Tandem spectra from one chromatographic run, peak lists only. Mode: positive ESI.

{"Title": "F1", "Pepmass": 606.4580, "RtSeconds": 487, "mz": [307.2613, 308.2652, 283.2613, 317.2052, 197.1539, 281.1746, 337.1028, 309.2705, 189.0751, 177.1713, 236.0241, 365.1894, 490.1234, 338.1841, 319.2427, 319.1861, 253.2084, 504.3271, 603.4241, 443.3191, 520.9232, 193.1192, 369.1216, 273.2592, 282.1761, 313.2774, 551.3115, 243.0751, 276.2023, 259.2516, 544.3463, 209.1416, 304.2636, 552.1475, 513.3355, 465.2868], "I": [100, 40, 22, 14, 8, 7, 7, 7, 6, 6, 6, 6, 5, 5, 5, 5, 5, 5, 5, 4, 4, 4, 4, 4, 4, 4, 4, 4, 4, 4, 3, 3, 3, 3, 3, 3]}

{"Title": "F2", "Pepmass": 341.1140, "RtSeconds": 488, "mz": [259.0358, 260.0368, 226.0542, 261.0323, 175.1363, 308.1288], "I": [100, 19, 14, 5, 5, 3]}

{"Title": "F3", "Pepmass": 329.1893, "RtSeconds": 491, "mz": [251.1434, 252.1489, 180.1281, 287.2007, 327.2653, 195.0832, 209.0899, 179.0823, 282.2771, 327.4028], "I": [100, 36, 12, 9, 8, 8, 6, 6, 4, 3]}

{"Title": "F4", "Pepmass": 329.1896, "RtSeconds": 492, "mz": [251.1417, 252.1456, 210.1390, 310.3022, 203.0918, 244.2077, 179.0796, 246.1284, 266.1536, 253.1515, 198.1334, 311.3075, 248.1073, 310.6824], "I": [100, 43, 19, 17, 14, 13, 12, 12, 11, 11, 11, 9, 7, 4]}

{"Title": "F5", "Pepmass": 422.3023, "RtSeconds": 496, "mz": [422.3056, 404.2946, 251.1434, 171.1343, 406.3045, 397.2350, 252.1490, 225.1374, 282.2792, 317.1561, 310.2296, 405.2892, 301.1611, 179.1037, 302.2525, 272.1457, 178.9789, 346.2686, 203.0811, 244.0606, 329.1869, 253.1017, 174.1674, 172.1406, 266.1577, 223.1100, 289.1498, 377.1175, 404.3617, 341.2014, 364.0897, 415.2365, 313.1596, 283.1385, 379.2212, 420.2819], "I": [100, 65, 33, 22, 11, 7, 7, 6, 6, 5, 5, 5, 4, 4, 4, 4, 4, 4, 4, 4, 3, 3, 3, 3, 3, 3, 3, 3, 3, 3, 3, 3, 2, 2, 2, 2]}

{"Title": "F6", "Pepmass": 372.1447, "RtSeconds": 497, "mz": [316.0825, 372.1448, 260.0213, 317.0877, 191.1450, 318.0755, 261.0201, 262.0152, 333.0515, 208.1102, 187.1104], "I": [100, 58, 45, 21, 10, 10, 5, 3, 3, 2, 2]}

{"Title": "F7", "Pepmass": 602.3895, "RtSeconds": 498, "mz": [585.3559, 413.2109, 414.2152, 586.3666, 431.2221, 239.1434, 229.1419, 211.1305, 240.1463, 404.1191, 357.1822, 444.1774, 327.2971, 185.0821, 600.4866, 330.1656, 418.3314, 243.1013, 382.1647, 175.0746, 219.0227, 435.1752, 310.7590, 319.1560, 437.2347, 197.1368, 418.1880, 364.0746, 587.3539, 427.2830, 265.2502, 339.1858, 302.1346, 406.1967, 427.0391, 543.3803], "I": [100, 67, 27, 23, 17, 15, 14, 13, 8, 8, 7, 6, 6, 6, 6, 6, 6, 6, 5, 5, 5, 5, 5, 5, 5, 5, 5, 5, 5, 5, 5, 5, 4, 4, 4, 4]}

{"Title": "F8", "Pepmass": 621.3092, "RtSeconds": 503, "mz": [621.3093, 565.2494, 433.1620, 566.2502, 567.2448, 593.2825, 533.2675, 519.3005, 283.1037, 459.3130, 201.1246, 451.0318, 507.2104, 619.2769, 227.0458, 290.2074, 334.2371, 434.1640, 619.5610, 191.1414, 223.1079, 231.0794, 283.1282, 443.2556, 619.4036, 335.1763, 405.2324, 225.1237, 450.3267, 540.0048, 295.0603, 459.2469, 315.2267, 336.2157, 509.1767, 592.2081], "I": [100, 18, 14, 3, 2, 2, 2, 2, 2, 2, 2, 2, 2, 1, 1, 1, 1, 1, 1, 1, 1, 1, 1, 1, 1, 1, 1, 1, 1, 1, 1, 1, 1, 1, 1, 1]}

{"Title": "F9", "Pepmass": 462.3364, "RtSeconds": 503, "mz": [239.1438, 191.1438, 295.2050, 292.0813, 311.1959, 248.2082, 240.1457, 192.1505, 247.2055, 312.1991, 319.0903, 175.1119, 241.1518, 191.1750, 308.1540, 296.2036, 289.0592, 312.1774, 254.1014, 238.1001, 225.0365, 197.0507, 320.0730, 327.3179, 259.1631, 404.3709, 219.1658, 442.4395, 299.0419, 207.1382, 414.2068, 294.0718, 314.2130, 231.1724, 349.1478, 430.1685], "I": [100, 95, 66, 39, 35, 32, 26, 21, 19, 16, 14, 10, 10, 9, 8, 8, 7, 7, 7, 7, 6, 6, 6, 6, 6, 6, 6, 6, 6, 5, 5, 5, 5, 5, 5, 5]}

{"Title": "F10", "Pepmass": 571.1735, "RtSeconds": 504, "mz": [571.1738, 404.1833, 399.0245, 368.3500, 569.5329, 400.0291, 297.2738, 377.0439, 244.1315, 262.1507, 371.3263, 299.2563, 554.3499, 323.0330, 244.0152, 217.1043, 338.1360, 219.9841, 298.1735, 289.1781, 406.1860, 553.2708, 235.1485, 405.1913, 254.1434, 274.2165, 331.2075, 332.1371, 354.2345, 236.1272, 206.0062, 217.1266, 325.1891, 476.3093, 279.2695, 339.3229], "I": [100, 45, 29, 29, 17, 15, 11, 11, 7, 6, 6, 6, 6, 6, 5, 5, 5, 5, 4, 4, 4, 4, 4, 4, 4, 4, 4, 4, 4, 4, 4, 4, 4, 4, 3, 3]}

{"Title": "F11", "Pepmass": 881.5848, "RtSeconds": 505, "mz": [291.0735, 284.0517, 266.0438, 309.0832, 327.0940, 249.0657, 248.0322, 878.5880, 193.0974, 273.0608, 206.0217, 184.0388, 877.5872, 879.5782, 231.0539, 285.0549, 292.0757, 341.1150, 168.0663, 198.0522, 232.0459, 537.4894, 571.1747, 323.1018, 765.4758, 290.1430, 879.6425, 310.0822, 659.2819, 194.0983, 349.0072, 877.6729, 328.0968, 249.0275, 185.0552, 186.0739], "I": [100, 100, 76, 70, 62, 58, 44, 43, 35, 34, 29, 22, 19, 17, 15, 14, 13, 11, 8, 7, 7, 6, 5, 5, 5, 4, 4, 4, 4, 4, 4, 4, 4, 4, 4, 4]}

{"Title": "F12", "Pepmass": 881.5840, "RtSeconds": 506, "mz": [291.0731, 284.0539, 248.0343, 327.0940, 266.0445, 309.0830, 249.0640, 193.0952, 273.0620, 878.5940, 206.0223, 292.0743, 184.0387, 231.0543, 285.0525, 571.1745, 168.0703, 267.0459, 185.0396, 323.0981, 313.2740, 274.0621, 299.2561, 877.5861, 879.5938, 537.4802, 194.1048, 341.1051, 250.0687, 328.0999, 305.1026, 324.0953, 232.0391, 878.7724, 769.4799, 572.1676], "I": [100, 54, 51, 49, 45, 45, 40, 39, 28, 23, 20, 19, 15, 13, 13, 11, 9, 8, 8, 7, 7, 7, 6, 6, 6, 5, 4, 4, 4, 4, 4, 3, 3, 3, 3, 3]}

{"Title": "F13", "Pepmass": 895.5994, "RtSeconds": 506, "mz": [323.1003, 284.0523, 341.1079, 266.0406, 305.0927, 198.0530, 324.1015, 342.1172, 893.4449, 659.2873, 248.0337, 285.0569, 573.1806, 249.0304, 571.1681, 179.0752, 323.1610, 309.2982, 231.0471, 349.0789, 455.1462, 578.2783, 331.0021, 633.2465, 722.4475, 455.2002, 492.1023, 660.2922, 168.0720, 476.2241, 264.9858, 502.2627, 860.5560, 753.4670, 796.5163, 370.9906], "I": [100, 83, 68, 43, 34, 30, 17, 15, 11, 10, 10, 9, 9, 9, 8, 8, 8, 8, 8, 8, 8, 8, 7, 7, 6, 6, 6, 6, 6, 6, 6, 6, 6, 6, 6, 6]}

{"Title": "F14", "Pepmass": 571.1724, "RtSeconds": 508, "mz": [571.1737, 569.5312, 399.0273, 404.1883, 331.2195, 405.1914, 377.0478, 400.0297, 401.0196, 327.2878, 295.1967, 368.3563, 378.0399, 331.3047, 233.0473, 311.3010, 299.2539, 313.2869, 241.1894, 317.2462, 438.1456, 332.2169, 314.2116, 354.3372, 296.2045, 259.9975, 569.3273, 263.1384, 316.0725, 335.2512, 350.2379, 406.1661, 223.1224, 339.1793, 219.0482, 244.2290], "I": [100, 70, 39, 24, 20, 13, 10, 9, 8, 6, 6, 6, 5, 5, 4, 4, 4, 4, 4, 4, 4, 4, 4, 4, 4, 4, 3, 3, 3, 3, 3, 3, 3, 3, 3, 3]}

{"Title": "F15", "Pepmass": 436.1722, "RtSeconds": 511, "mz": [332.1101, 358.1266, 436.1743, 359.1300, 301.1643, 223.1091, 192.0947, 254.0670, 333.1095, 179.0891, 335.1287, 228.0456, 302.1655, 403.3003, 358.7448, 284.0192, 343.1047, 312.2050, 311.1606, 311.2971, 434.3376, 323.1611, 297.1258, 383.8153, 195.0825, 302.2189, 209.0980, 312.1494, 224.1182, 335.2277, 359.9237, 331.1386, 433.3760, 282.1169, 310.3062, 181.0581], "I": [100, 98, 87, 32, 29, 23, 12, 9, 8, 8, 8, 8, 7, 6, 5, 5, 5, 5, 4, 4, 4, 4, 4, 4, 4, 4, 4, 4, 4, 4, 4, 4, 4, 4, 4, 4]}

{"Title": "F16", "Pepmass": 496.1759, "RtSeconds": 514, "mz": [284.0540, 193.1006, 270.0372, 167.9938, 207.1152, 343.2159, 181.1013, 270.8615, 250.0698, 190.0765, 194.1048, 411.3163, 219.1195, 271.0634, 285.2740, 191.0906, 193.1606, 362.9116, 331.1282, 225.1233, 272.0288, 312.2364, 209.1174, 254.2288, 313.2675, 233.1320, 272.1142, 201.9621, 234.1522, 237.0529, 179.9986, 299.9761, 332.1359, 368.1810, 494.4714, 281.1890], "I": [100, 56, 36, 32, 32, 28, 24, 18, 18, 16, 16, 16, 15, 14, 14, 13, 13, 13, 13, 12, 12, 12, 11, 11, 11, 11, 11, 11, 11, 11, 10, 10, 10, 10, 10, 10]}

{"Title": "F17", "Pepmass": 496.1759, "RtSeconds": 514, "mz": [284.0560, 207.1186, 330.9502, 167.9966, 181.1034, 331.9579, 208.1162, 249.0627, 272.9747, 477.8217, 220.1217, 224.0626, 168.9939, 286.0511, 178.0805, 285.0614, 270.0506, 197.9527, 233.1323, 179.1100, 205.1036, 273.9785, 404.3493, 167.0830, 322.2377, 297.1957, 478.1697, 415.3717, 283.2595, 414.0618, 209.1206, 245.0773, 271.9611, 216.0990, 330.1785, 253.9894], "I": [100, 71, 50, 33, 32, 27, 21, 19, 16, 15, 15, 14, 14, 14, 14, 13, 11, 11, 11, 11, 10, 10, 9, 9, 9, 9, 9, 9, 9, 8, 8, 8, 8, 8, 8, 8]}

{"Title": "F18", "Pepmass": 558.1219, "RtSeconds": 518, "mz": [558.1174, 556.4421, 454.0659, 301.0600, 219.0373, 227.0370, 303.0953, 256.0524, 225.1177, 177.1614, 312.1700, 343.1584, 182.0061, 197.9628, 228.0412, 374.1755, 214.1554, 223.0593, 214.0384, 300.1461, 445.1950, 359.1107, 462.3318, 438.0668, 441.3018, 359.0159, 332.1205, 225.0711, 255.0524, 481.2902, 271.1472, 299.0595, 295.7041, 239.0518, 424.0199, 321.1479], "I": [100, 25, 24, 21, 18, 18, 17, 17, 16, 16, 16, 16, 16, 14, 14, 14, 14, 13, 13, 13, 12, 12, 12, 12, 12, 12, 11, 11, 11, 11, 11, 11, 10, 10, 10, 10]}

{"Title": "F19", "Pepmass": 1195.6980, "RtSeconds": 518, "mz": [1195.6995, 862.5593, 490.3098, 339.2913, 717.4395, 211.1314, 673.4670, 566.3186, 939.5411, 223.0837, 765.4679, 572.3009, 397.0595, 939.5865, 1177.8456, 243.1603, 559.2710, 682.6351, 821.5350, 925.5458, 953.2573, 700.5184, 537.4981, 917.5977, 1101.3779, 480.1992, 903.5817, 1137.6130, 397.3298, 642.2783, 905.6161, 306.0356, 447.1430, 710.1180, 532.2678, 837.4426], "I": [100, 6, 6, 5, 5, 5, 5, 5, 4, 4, 4, 4, 4, 4, 4, 4, 3, 3, 3, 3, 3, 3, 3, 3, 3, 3, 3, 3, 3, 3, 3, 3, 3, 3, 3, 3]}

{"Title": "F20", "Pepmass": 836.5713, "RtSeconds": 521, "mz": [280.2260, 358.2595, 340.2465, 520.3126, 359.2613, 281.2296, 292.2267, 521.3165, 322.2339, 341.2511, 297.2440, 360.2673, 667.3373, 299.2527, 515.6946, 319.1967, 449.2654, 275.1116, 527.2068, 537.4829, 284.2921, 369.1463, 261.1325, 287.1395, 266.8950, 284.9261, 297.1826, 341.2074, 416.2606, 306.2331, 294.2578, 689.3919, 304.0500, 354.2633, 644.4677, 819.5134], "I": [100, 87, 44, 36, 30, 19, 18, 14, 9, 9, 8, 7, 5, 4, 3, 3, 3, 3, 3, 3, 2, 2, 2, 2, 2, 2, 2, 2, 2, 2, 2, 2, 2, 2, 2, 2]}

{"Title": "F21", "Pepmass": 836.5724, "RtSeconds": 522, "mz": [358.2592, 280.2267, 340.2488, 520.3103, 281.2308, 359.2602, 341.2509, 322.2369, 292.2281, 521.3163, 372.2703, 293.2289, 523.4724, 294.2494, 393.2925, 808.0043, 395.3486, 346.2309, 646.2758, 238.2229, 246.1647, 476.2478], "I": [100, 58, 20, 17, 13, 11, 11, 8, 7, 5, 3, 3, 3, 3, 3, 2, 2, 2, 2, 2, 2, 2]}

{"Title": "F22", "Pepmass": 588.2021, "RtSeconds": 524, "mz": [403.2069, 570.1908, 466.1258, 571.1972, 421.1591, 404.2104, 167.9956, 299.1349, 325.1653, 585.3524, 307.3144, 300.2613, 270.0181, 312.2998, 236.1443, 257.1210, 294.1195, 287.1404, 343.7013, 326.1591, 231.1600, 253.1190, 195.0985, 585.4384, 251.1259, 370.1497, 199.1613, 224.1008, 165.0711, 187.0758, 215.0506, 298.1223, 376.3264, 281.1126, 221.1004, 492.1374], "I": [100, 45, 45, 41, 36, 34, 33, 26, 23, 19, 18, 17, 16, 16, 16, 16, 16, 16, 16, 15, 14, 14, 14, 14, 13, 13, 13, 13, 13, 13, 13, 13, 12, 12, 12, 11]}

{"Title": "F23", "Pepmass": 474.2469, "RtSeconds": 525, "mz": [418.1819, 474.2467, 191.1438, 419.1886, 420.1850, 192.1447, 225.1279, 324.1425, 173.1365, 268.0752, 310.2250, 309.2808, 471.3403, 269.0869, 281.1917, 192.0914, 211.1088, 175.1055, 472.4207, 249.2175, 310.1820, 333.3272, 252.1562, 308.2561, 307.1365, 242.0643, 224.1182, 197.0930, 441.0225, 268.0382, 258.2340, 266.1661, 205.0949, 235.1104, 311.2068, 454.3063], "I": [100, 77, 63, 24, 12, 12, 12, 12, 12, 7, 5, 5, 4, 4, 4, 4, 3, 3, 3, 3, 3, 3, 3, 3, 3, 3, 2, 2, 2, 2, 2, 2, 2, 2, 2, 2]}

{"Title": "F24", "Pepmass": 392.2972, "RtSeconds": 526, "mz": [293.1931, 181.1046, 271.1083, 191.0858, 167.9924, 224.1288, 389.2490, 231.1760, 275.1812, 286.1431, 194.9475, 276.1950, 235.1487, 197.1160, 296.0000, 247.1265, 283.2486, 251.1710, 376.3518, 193.1007, 207.1161, 295.2103, 345.2278, 182.1060, 246.9505, 296.2146, 238.1281, 237.1234, 390.2619, 313.1648, 235.1022], "I": [100, 38, 18, 12, 10, 10, 9, 9, 9, 8, 8, 8, 8, 7, 7, 7, 7, 6, 6, 6, 6, 6, 6, 5, 5, 5, 5, 4, 4, 4, 3]}

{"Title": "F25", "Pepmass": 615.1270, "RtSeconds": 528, "mz": [448.1410, 449.1413, 314.0690, 330.1013, 239.1398, 451.1475, 310.3085, 450.1264, 392.0706, 180.9807, 414.2838, 554.4088, 279.1697, 391.2061, 220.1226, 360.0153, 449.3730, 284.1476, 400.2812, 463.2569, 613.4418, 183.0838, 351.2317, 197.1020, 263.0457, 493.3387, 235.1125, 253.1588, 327.1789, 358.2384, 207.9823, 387.3209, 611.8891, 399.2772, 569.4185, 484.2333], "I": [100, 39, 24, 18, 12, 10, 10, 9, 7, 7, 7, 6, 6, 6, 6, 6, 6, 5, 5, 5, 5, 5, 5, 5, 5, 5, 5, 5, 5, 5, 4, 4, 4, 4, 4, 4]}

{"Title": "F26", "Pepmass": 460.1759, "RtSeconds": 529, "mz": [237.1278, 356.1134, 209.1332, 238.1303, 293.1898, 404.1176, 222.1041, 181.1012, 279.1756, 294.1940, 460.1787, 215.1428, 358.1050, 357.1182, 300.0524, 239.1359, 178.0797, 235.1087, 210.1316, 332.2939, 359.3312, 337.0728, 264.0230], "I": [100, 39, 20, 20, 19, 7, 6, 5, 5, 5, 4, 4, 3, 3, 3, 3, 3, 3, 2, 2, 2, 2, 2]}

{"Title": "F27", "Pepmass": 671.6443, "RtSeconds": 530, "mz": [310.3096, 362.3417, 311.3140, 312.3218, 363.3441, 280.2637, 364.3515, 504.2041, 263.2388, 505.2169, 352.2841, 454.3258, 313.3544, 638.9674, 225.2023, 220.1216, 196.1666, 370.2657, 292.2964, 524.2706, 283.2762, 264.2348, 503.2923], "I": [100, 84, 30, 11, 9, 5, 5, 4, 4, 3, 3, 3, 3, 3, 3, 3, 2, 2, 2, 2, 2, 2, 2]}

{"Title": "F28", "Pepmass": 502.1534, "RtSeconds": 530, "mz": [502.1535, 247.0787, 303.1386, 219.0847, 275.1490, 279.1014, 446.0901, 187.1119, 233.1009, 243.1728, 304.1482, 289.1783, 230.1689, 220.0894, 229.1621, 188.1173, 261.1299, 280.1045, 242.1726, 244.1419, 192.0941, 205.0686, 445.3679, 251.0520, 208.1041, 447.0940, 345.1477, 203.0954, 174.1055, 207.0497, 356.1194, 185.1019, 291.1012, 468.3918, 337.1355, 239.0703], "I": [100, 97, 66, 54, 53, 52, 48, 38, 36, 27, 25, 24, 22, 19, 19, 19, 19, 17, 14, 13, 13, 12, 11, 11, 9, 9, 9, 9, 8, 8, 8, 8, 8, 8, 7, 7]}

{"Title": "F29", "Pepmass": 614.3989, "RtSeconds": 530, "mz": [239.1439, 399.2679, 448.1394, 343.2089, 240.1469, 449.1414, 400.2707, 191.1506, 295.2062, 445.2624, 265.1593, 332.2855, 283.2774, 314.0626, 415.1317, 519.3458, 296.2088, 385.2172, 292.2752, 354.2242, 362.3412, 335.2754, 590.0187, 445.2230, 525.2715, 461.2662, 499.9715, 612.3711, 168.0045, 355.1301, 340.0710, 192.1491, 237.0853, 331.0862, 448.2881, 447.2648], "I": [100, 52, 35, 26, 24, 22, 19, 15, 13, 13, 12, 11, 11, 11, 9, 9, 9, 8, 7, 7, 7, 7, 7, 6, 6, 6, 6, 6, 6, 6, 6, 5, 5, 5, 5, 5]}

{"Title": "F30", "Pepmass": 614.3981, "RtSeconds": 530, "mz": [239.1410, 295.2042, 448.1381, 399.2686, 343.2090, 296.2092, 191.1430, 344.2107, 240.1464, 448.2754, 449.1441, 611.3840, 332.3070, 241.1568, 450.1384, 207.0733, 396.2688, 319.1088, 265.1518, 477.2861, 431.9700, 380.3015, 558.3984, 250.1725, 446.2498, 328.0614, 238.1318, 343.2623, 447.2788, 219.0139, 333.2868, 297.1630, 239.1753, 251.1390, 581.3879, 464.2870], "I": [100, 47, 39, 37, 34, 34, 22, 14, 13, 10, 9, 9, 8, 7, 7, 6, 6, 6, 6, 5, 5, 5, 5, 5, 5, 5, 5, 5, 5, 5, 5, 5, 4, 4, 4, 4]}

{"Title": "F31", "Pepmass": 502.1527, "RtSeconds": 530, "mz": [502.1544, 303.1408, 279.1061, 275.1467, 219.0836, 447.0958, 280.1068, 261.1313, 233.1052, 446.0916, 247.0761, 188.1163, 172.0883, 289.1782, 187.1246, 221.0974, 306.1905, 220.0881, 242.1622, 221.1348, 387.2333, 236.0235, 179.2032, 229.1599, 248.0949, 203.0992, 324.2297, 363.1944, 321.1548, 269.9476, 378.1768, 427.3031, 239.0779, 317.2049, 187.1596, 244.1803], "I": [100, 98, 96, 85, 49, 48, 28, 28, 26, 25, 25, 22, 19, 19, 16, 15, 14, 14, 14, 14, 14, 13, 13, 13, 13, 12, 12, 11, 11, 10, 10, 10, 10, 10, 10, 10]}

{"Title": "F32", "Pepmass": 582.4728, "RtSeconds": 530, "mz": [368.3499, 369.3556, 311.2950, 582.4769, 384.2741, 282.2749, 178.0484, 580.4736, 310.2955, 425.3555, 394.3720, 453.2593, 284.1231, 329.1180, 384.3229, 348.0688, 378.9098, 312.3007, 370.3716, 482.2513, 211.2078, 300.1573, 565.3972, 320.1573, 163.0495, 514.4167, 500.3057, 579.5614, 327.0926, 521.4058, 564.5860, 568.4017, 396.1399, 304.1059, 559.8597, 395.3653], "I": [100, 31, 28, 15, 5, 4, 4, 4, 4, 4, 4, 3, 3, 3, 3, 3, 3, 3, 3, 3, 3, 3, 3, 3, 3, 3, 3, 3, 3, 3, 2, 2, 2, 2, 2, 2]}

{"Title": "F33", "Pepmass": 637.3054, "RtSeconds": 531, "mz": [637.3044, 393.0825, 449.1393, 581.2394, 634.6113, 337.0156, 485.3546, 219.1750, 433.1325, 450.1398, 472.1397, 338.0294, 635.5013, 524.1504, 575.3734, 324.3173, 233.1254, 360.2138, 582.3499, 470.1479, 277.1973, 496.1689, 633.1695, 582.2390, 567.2437, 328.1079, 555.4143, 618.5693, 473.2622, 267.1165, 238.0438, 312.3206, 442.2893, 283.2577, 342.0027, 347.2096], "I": [100, 35, 13, 11, 9, 8, 7, 7, 6, 6, 6, 5, 5, 5, 5, 5, 5, 5, 5, 5, 5, 5, 5, 5, 4, 4, 4, 4, 4, 4, 4, 4, 4, 4, 4, 4]}

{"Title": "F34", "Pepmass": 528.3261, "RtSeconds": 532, "mz": [362.0669, 209.1331, 363.0680, 210.1337, 251.1459, 195.0804, 284.0159, 405.2178, 258.0050, 329.1956, 211.0576, 356.9719, 364.0695, 406.2246, 287.1407, 185.0842, 194.1081, 182.0705, 211.1097, 301.1608, 315.1722, 433.2633, 360.0519, 223.1163, 403.3435, 299.1784, 510.4578, 282.0478, 330.1846, 222.0211, 227.0545, 248.1153, 434.2513, 362.1287, 435.2194, 365.0632], "I": [100, 64, 34, 14, 14, 8, 7, 7, 6, 6, 6, 6, 5, 5, 5, 5, 5, 4, 4, 4, 4, 3, 3, 3, 3, 3, 3, 3, 3, 3, 3, 3, 3, 3, 3, 3]}

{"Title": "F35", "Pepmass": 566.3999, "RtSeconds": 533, "mz": [191.1427, 239.1435, 399.2653, 192.1456, 296.2116, 400.2668, 429.2932, 352.2755, 232.1171, 232.1671, 283.2878, 210.1420, 240.1446, 337.2164, 414.3930, 487.3301, 234.1216, 213.0089, 259.1520, 447.1380, 232.0231, 351.2938, 532.3955, 295.1962, 327.2923, 345.1621, 351.2648, 430.2814, 269.1538, 217.1597, 278.2388, 373.2247, 351.1145, 338.1805, 363.1917, 313.2820], "I": [100, 92, 70, 23, 20, 20, 20, 19, 19, 16, 15, 12, 11, 11, 10, 10, 10, 9, 9, 9, 9, 9, 9, 8, 8, 8, 8, 8, 8, 8, 8, 8, 8, 8, 8, 7]}

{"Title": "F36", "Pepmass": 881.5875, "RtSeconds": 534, "mz": [879.5984, 291.0762, 266.0439, 309.0836, 248.0332, 249.0636, 284.0547, 184.0368, 193.0986, 327.0962, 206.0200, 285.0646, 328.0958, 273.0600, 231.0509, 272.2392, 434.6988, 846.0555, 647.0104, 402.1965, 250.0334, 603.5280, 463.3276, 375.2771, 337.1026, 184.0678, 279.2410, 402.2940, 267.0439, 634.8248, 293.0773, 754.4366, 355.0910, 220.1134, 283.2567, 437.3457], "I": [100, 46, 35, 30, 27, 25, 23, 13, 13, 12, 8, 8, 6, 6, 5, 5, 5, 4, 4, 4, 4, 4, 4, 4, 3, 3, 3, 3, 3, 3, 3, 3, 3, 3, 3, 3]}

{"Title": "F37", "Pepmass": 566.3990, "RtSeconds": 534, "mz": [191.1430, 239.1443, 399.2696, 351.2694, 192.1466, 400.2709, 343.2052, 281.1505, 240.1523, 254.0123, 548.5416, 352.1434, 346.1914, 311.2165, 233.1738, 340.1352, 391.2638, 295.2062, 481.1774, 564.5543, 189.1601, 193.1434, 414.0674, 358.2502, 279.1711, 461.4341, 406.2554, 266.1585, 564.6063, 219.1837, 191.0208, 189.0534, 551.5059, 311.3166, 234.0460, 391.3141], "I": [100, 76, 57, 34, 31, 27, 16, 16, 15, 13, 12, 11, 11, 10, 10, 10, 9, 9, 9, 9, 8, 8, 8, 8, 8, 8, 8, 8, 8, 8, 7, 7, 7, 7, 7, 7]}

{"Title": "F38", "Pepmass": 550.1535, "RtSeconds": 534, "mz": [534.3397, 327.1031, 550.1526, 295.0774, 233.1276, 351.1371, 533.3450, 268.0875, 267.0790, 283.1165, 191.1445, 373.2139, 548.3679, 363.0734, 491.3266, 439.2246, 305.1481, 439.2514, 247.1147, 483.2999, 431.3089, 471.2021, 231.1745, 205.1179, 323.1462, 337.1724, 277.1311, 325.1496, 465.3335, 379.2234, 477.2798, 299.2588, 185.0920, 249.0936, 266.9649, 357.1873], "I": [100, 87, 74, 72, 70, 66, 61, 58, 58, 56, 55, 51, 44, 43, 43, 41, 41, 40, 40, 38, 36, 36, 35, 35, 34, 34, 34, 34, 34, 34, 34, 33, 33, 33, 32, 30]}

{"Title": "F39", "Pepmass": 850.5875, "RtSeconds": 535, "mz": [372.2710, 808.0110, 386.2912, 354.2627, 294.2395, 299.2611, 373.2733, 548.3433, 308.2596, 387.2926, 368.2770, 336.2556, 523.4709, 295.2426, 192.1416, 509.7474, 848.6635, 309.2661, 294.2720, 435.2423, 306.2482, 374.2849, 288.1125, 534.3355, 543.4090, 738.3909, 384.1282, 422.9920, 452.1615, 578.5176, 386.8242, 808.3703, 806.3538, 315.1905, 692.4185, 303.1524], "I": [100, 52, 47, 42, 39, 36, 28, 26, 26, 24, 22, 19, 17, 14, 14, 13, 13, 13, 12, 12, 12, 11, 11, 11, 10, 10, 10, 10, 10, 9, 9, 9, 9, 9, 9, 9]}

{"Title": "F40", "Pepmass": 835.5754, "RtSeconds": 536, "mz": [835.5737, 311.2946, 313.2964, 833.4386, 832.5295, 312.3021, 779.4755, 505.2892, 375.2778, 337.2282, 209.1342, 537.4674, 660.3857, 356.0701, 524.4822, 427.3132, 493.2262, 494.3593, 671.4126, 713.5266, 700.5151, 212.1390, 765.4753, 686.6708, 815.5024, 814.5122, 779.8063, 815.5552, 575.4893, 708.4570, 217.1090, 257.8970, 809.9899, 775.6585, 658.5062, 808.0341], "I": [100, 10, 9, 3, 3, 3, 3, 3, 3, 3, 2, 2, 2, 2, 2, 2, 2, 2, 2, 2, 2, 2, 2, 2, 2, 2, 2, 2, 2, 2, 2, 2, 2, 2, 2, 2]}

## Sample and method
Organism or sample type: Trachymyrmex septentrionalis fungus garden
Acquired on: maXis
Extract: dichloromethane/methanol
Material: fungus garden
Method: C18 reversed phase, ESI, maXis Q-TOF
Study: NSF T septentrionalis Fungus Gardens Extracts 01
